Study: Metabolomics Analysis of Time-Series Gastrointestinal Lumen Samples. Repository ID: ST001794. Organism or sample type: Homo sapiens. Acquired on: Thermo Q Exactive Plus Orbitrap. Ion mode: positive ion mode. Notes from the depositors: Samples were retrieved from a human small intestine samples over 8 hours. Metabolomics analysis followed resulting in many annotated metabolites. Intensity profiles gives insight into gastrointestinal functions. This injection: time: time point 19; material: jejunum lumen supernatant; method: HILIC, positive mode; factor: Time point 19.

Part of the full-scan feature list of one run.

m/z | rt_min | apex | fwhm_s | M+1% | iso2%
77.039 | 8.13 | 1.5e6 | 15 | - | -
320.183 | 8.14 | 3.1e5 | 3 | - | -
86.097 | 8.14 | 1.4e5 | 9 | - | -
142.997 | 8.14 | 1.3e5 | 18 | - | -
100.112 | 8.15 | 9.1e5 | 18 | - | -
290.172 | 8.15 | 2.3e5 | 2 | - | -
115.123 | 8.16 | 1.8e6 | 5 | - | -
77.039 | 8.16 | 1.4e6 | 4 | - | -
74.108 | 8.16 | 4.6e5 | 11 | - | -
214.148 | 8.17 | 6.1e5 | 29 | - | -
184.986 | 8.17 | 1.7e5 | 11 | - | -
179.060 | 8.18 | 4.3e5 | 2 | - | -
382.162 | 8.18 | 1.4e5 | 2 | - | -
288.148 | 8.19 | 7.5e5 | 2 | - | -
291.167 | 8.19 | 7.1e5 | 2 | - | -
247.130 | 8.19 | 6.0e5 | 3 | 8 | -
173.052 | 8.19 | 5.7e5 | 3 | - | -
176.041 | 8.19 | 2.8e5 | 2 | - | -
234.110 | 8.19 | 1.7e5 | 2 | - | -
139.067 | 8.20 | 1.5e6 | 3 | 3 | -
133.080 | 8.20 | 1.5e6 | 2 | 8 | -
136.049 | 8.20 | 1.1e6 | 3 | - | -
263.147 | 8.20 | 7.6e5 | 2 | - | -
83.061 | 8.20 | 7.4e5 | 14 | - | -
133.074 | 8.20 | 4.3e5 | 2 | - | -
170.033 | 8.20 | 3.5e5 | 3 | - | -
246.146 | 8.20 | 2.6e5 | 3 | - | -
642.374 | 8.20 | 1.5e5 | 3 | - | -
117.085 | 8.20 | 1.4e5 | 3 | - | -
136.093 | 8.21 | 6.0e5 | 3 | - | -
214.035 | 8.21 | 5.1e5 | 7 | - | -
134.090 | 8.21 | 2.0e5 | 2 | - | -
348.178 | 8.21 | 2.0e5 | 3 | - | -
268.128 | 8.21 | 1.7e5 | 4 | - | -
243.244 | 8.21 | 1.4e5 | 21 | - | -
90.055 | 8.21 | 1.7e6 | 3 | - | -
138.044 | 8.21 | 1.1e6 | 2 | - | -
335.096 | 8.21 | 8.3e5 | 3 | 15 | -
74.094 | 8.21 | 3.7e5 | 14 | - | -
283.130 | 8.21 | 3.5e5 | 2 | - | -
217.130 | 8.21 | 3.0e5 | 2 | - | -
260.161 | 8.21 | 2.5e5 | 2 | - | -
366.215 | 8.21 | 2.3e5 | 3 | - | -
282.143 | 8.21 | 2.0e5 | 1 | - | -
142.004 | 8.21 | 1.8e5 | 27 | - | -
447.160 | 8.21 | 1.6e5 | 3 | - | -
241.228 | 8.21 | 1.4e5 | 29 | - | -
145.170 | 8.22 | 1.2e6 | 38 | - | -
227.101 | 8.22 | 7.2e5 | 2 | - | -
205.119 | 8.22 | 7.0e5 | 2 | - | -
305.112 | 8.22 | 2.1e5 | 3 | - | -
134.019 | 8.22 | 1.8e5 | 5 | - | -
359.266 | 8.22 | 1.6e5 | 2 | - | -
264.049 | 8.22 | 1.6e5 | 4 | - | -
64.016 | 8.22 | 1.5e5 | 2 | - | -
137.038 | 8.23 | 9.0e5 | 6 | - | -
360.325 | 8.23 | 2.0e5 | 3 | - | -
714.360 | 8.23 | 1.8e5 | 2 | 68 | -
349.112 | 8.23 | 1.4e5 | 2 | - | -
396.178 | 8.23 | 1.4e5 | 2 | - | -
254.112 | 8.24 | 4.8e5 | 2 | - | -
365.106 | 8.24 | 2.6e5 | 2 | - | -
252.093 | 8.24 | 1.9e5 | 5 | - | -
118.065 | 8.24 | 2.0e6 | 2 | - | -
269.162 | 8.24 | 3.5e5 | 3 | - | -
232.130 | 8.24 | 2.5e5 | 3 | - | -
89.079 | 8.24 | 1.5e5 | 5 | - | -
273.013 | 8.25 | 1.4e5 | 3 | - | -
61.040 | 8.26 | 1.8e5 | 15 | - | -
214.035 | 8.27 | 4.2e5 | 3 | - | -
72.081 | 8.28 | 1.7e6 | 20 | - | -
115.123 | 8.28 | 1.5e6 | 6 | - | -
247.130 | 8.28 | 5.4e5 | 2 | - | -
269.111 | 8.28 | 1.9e5 | 3 | - | -
229.119 | 8.28 | 1.8e5 | 2 | - | -
122.097 | 8.28 | 7.6e5 | 9 | - | -
320.182 | 8.28 | 1.8e5 | 3 | - | -
281.114 | 8.28 | 1.6e5 | 4 | - | -
389.204 | 8.30 | 3.5e5 | 2 | - | -
494.813 | 8.30 | 1.7e5 | 9 | - | -
226.952 | 8.31 | 3.9e5 | 6 | - | -
158.965 | 8.31 | 1.4e5 | 6 | - | -
90.977 | 8.31 | 3.5e5 | 7 | - | -
129.103 | 8.31 | 1.6e5 | 12 | - | -
216.923 | 8.31 | 1.5e5 | 6 | - | -
266.161 | 8.32 | 1.1e6 | 3 | 12 | -
60.045 | 8.32 | 5.7e5 | 35 | - | -
115.123 | 8.34 | 1.3e6 | 16 | - | -
70.065 | 8.34 | 8.2e5 | 16 | - | -
118.062 | 8.34 | 4.4e5 | 3 | - | -
306.167 | 8.34 | 4.0e5 | 3 | - | -
173.030 | 8.34 | 2.8e5 | 3 | - | -
328.149 | 8.34 | 1.9e5 | 3 | - | -
318.167 | 8.34 | 1.9e5 | 3 | - | -
151.048 | 8.35 | 1.7e5 | 3 | - | -
384.151 | 8.36 | 1.3e5 | 2 | - | -
77.039 | 8.37 | 1.5e6 | 9 | - | -
214.032 | 8.37 | 6.1e5 | 11 | - | -
83.061 | 8.37 | 8.1e5 | 15 | 5 | -
164.030 | 8.37 | 4.4e5 | 5 | - | -
406.133 | 8.38 | 1.7e6 | 3 | 16 | -
120.066 | 8.38 | 8.5e5 | 3 | - | -
335.096 | 8.38 | 6.7e5 | 3 | - | -
95.061 | 8.38 | 2.1e5 | 4 | - | -
310.102 | 8.38 | 2.0e5 | 3 | - | -
102.055 | 8.38 | 1.3e5 | 3 | - | -
112.087 | 8.39 | 1.1e6 | 4 | 6 | -
95.049 | 8.39 | 5.6e5 | 57 | - | -
107.087 | 8.39 | 4.7e5 | 3 | - | -
79.092 | 8.39 | 4.3e5 | 3 | - | -
147.079 | 8.39 | 3.4e5 | 2 | - | -
315.133 | 8.39 | 2.9e5 | 3 | - | -
269.162 | 8.39 | 2.1e5 | 3 | - | -
489.785 | 8.39 | 1.7e5 | 2 | - | -
203.114 | 8.39 | 1.3e5 | 2 | - | -
169.061 | 8.40 | 1.5e6 | 4 | 5 | -
124.091 | 8.40 | 1.9e5 | 3 | - | -
489.283 | 8.40 | 1.5e5 | 3 | - | -
102.128 | 8.41 | 2.0e6 | 10 | - | -
88.112 | 8.41 | 5.6e5 | 2 | - | -
247.130 | 8.41 | 2.4e5 | 2 | - | -
214.068 | 8.42 | 1.9e5 | 2 | - | -
347.193 | 8.42 | 1.7e5 | 3 | - | -
305.037 | 8.43 | 1.3e5 | 4 | - | -
88.112 | 8.44 | 5.9e5 | 2 | - | -
349.111 | 8.44 | 2.7e5 | 3 | - | -
114.092 | 8.45 | 9.6e5 | 8 | - | -
183.075 | 8.45 | 1.8e5 | 3 | - | -
161.093 | 8.46 | 6.1e5 | 3 | - | -
205.057 | 8.46 | 1.8e5 | 3 | - | -
214.113 | 8.46 | 1.6e5 | 5 | - | -
205.119 | 8.47 | 3.1e5 | 2 | - | -
100.112 | 8.48 | 6.3e5 | 3 | - | -
306.167 | 8.48 | 1.8e5 | 3 | - | -
226.217 | 8.49 | 1.6e5 | 39 | - | -
77.039 | 8.49 | 1.6e6 | 4 | - | -
122.097 | 8.50 | 8.2e5 | 13 | - | -
120.004 | 8.51 | 5.7e5 | 3 | - | -
76.039 | 8.51 | 2.6e5 | 3 | - | -
255.979 | 8.51 | 1.4e5 | 4 | - | -
100.112 | 8.52 | 6.6e5 | 5 | - | -
214.035 | 8.52 | 5.2e5 | 7 | - | -
114.092 | 8.53 | 9.2e5 | 9 | - | -
367.162 | 8.53 | 1.8e5 | 3 | - | -
365.106 | 8.55 | 2.1e5 | 4 | - | -
246.146 | 8.55 | 2.4e5 | 3 | - | -
214.145 | 8.57 | 4.7e5 | 3 | - | -
263.075 | 8.57 | 1.8e5 | 3 | - | -
142.159 | 8.57 | 1.4e5 | 34 | - | -
277.911 | 8.58 | 1.5e5 | 12 | - | -
214.150 | 8.58 | 4.7e5 | 10 | - | -
214.035 | 8.59 | 4.4e5 | 3 | - | -
100.112 | 8.60 | 5.7e5 | 3 | - | -
60.045 | 8.60 | 5.6e5 | 9 | - | -
228.197 | 8.60 | 1.7e5 | 18 | - | -
103.956 | 8.60 | 1.3e5 | 33 | - | -
115.123 | 8.61 | 1.1e6 | 5 | - | -
214.102 | 8.61 | 1.0e6 | 170 | - | -
83.061 | 8.61 | 7.0e5 | 4 | - | -
214.032 | 8.61 | 6.5e5 | 25 | - | -
184.986 | 8.61 | 2.3e5 | 38 | - | -
431.385 | 8.61 | 2.3e5 | 50 | 37 | -
142.004 | 8.61 | 1.9e5 | 20 | - | -
191.103 | 8.61 | 1.6e5 | 3 | - | -
61.040 | 8.62 | 2.0e5 | 34 | - | -
88.112 | 8.62 | 5.7e5 | 6 | - | -
226.952 | 8.63 | 3.0e5 | 11 | - | -
216.923 | 8.63 | 1.4e5 | 8 | - | -
80.948 | 8.64 | 2.2e5 | 16 | - | -
77.039 | 8.65 | 1.7e6 | 8 | - | -
214.068 | 8.66 | 1.5e5 | 6 | - | -
114.092 | 8.66 | 8.6e5 | 3 | - | -
210.018 | 8.67 | 2.6e5 | 3 | - | -
174.104 | 8.68 | 2.1e5 | 3 | - | -
115.123 | 8.68 | 1.1e6 | 5 | - | -
166.054 | 8.68 | 9.8e5 | 4 | 6 | -
135.081 | 8.69 | 1.6e6 | 3 | - | -
77.039 | 8.69 | 1.5e6 | 9 | - | -
114.092 | 8.69 | 9.1e5 | 32 | - | -
104.107 | 8.69 | 1.5e5 | 3 | - | -
130.050 | 8.70 | 1.8e6 | 2 | - | -
188.036 | 8.70 | 5.6e5 | 5 | - | -
191.041 | 8.70 | 3.8e5 | 5 | - | -
89.076 | 8.70 | 3.4e5 | 1 | - | -
162.077 | 8.70 | 2.1e5 | 3 | - | -
198.125 | 8.70 | 1.5e5 | 2 | - | -
296.067 | 8.71 | 3.1e5 | 3 | - | -
453.176 | 8.71 | 2.5e5 | 3 | - | -
232.130 | 8.71 | 2.1e5 | 3 | - | -
254.112 | 8.71 | 1.7e5 | 3 | - | -
173.084 | 8.71 | 1.3e6 | 3 | - | -
84.045 | 8.71 | 4.8e5 | 3 | - | -
214.030 | 8.71 | 3.8e5 | 5 | - | -
87.063 | 8.71 | 3.2e5 | 3 | - | -
106.103 | 8.71 | 2.3e5 | 3 | - | -
218.126 | 8.71 | 1.5e5 | 2 | - | -
175.087 | 8.71 | 1.3e5 | 2 | - | -
151.102 | 8.72 | 1.8e6 | 3 | - | -
325.191 | 8.72 | 1.4e6 | 3 | 12 | -
134.075 | 8.72 | 1.2e6 | 3 | - | -
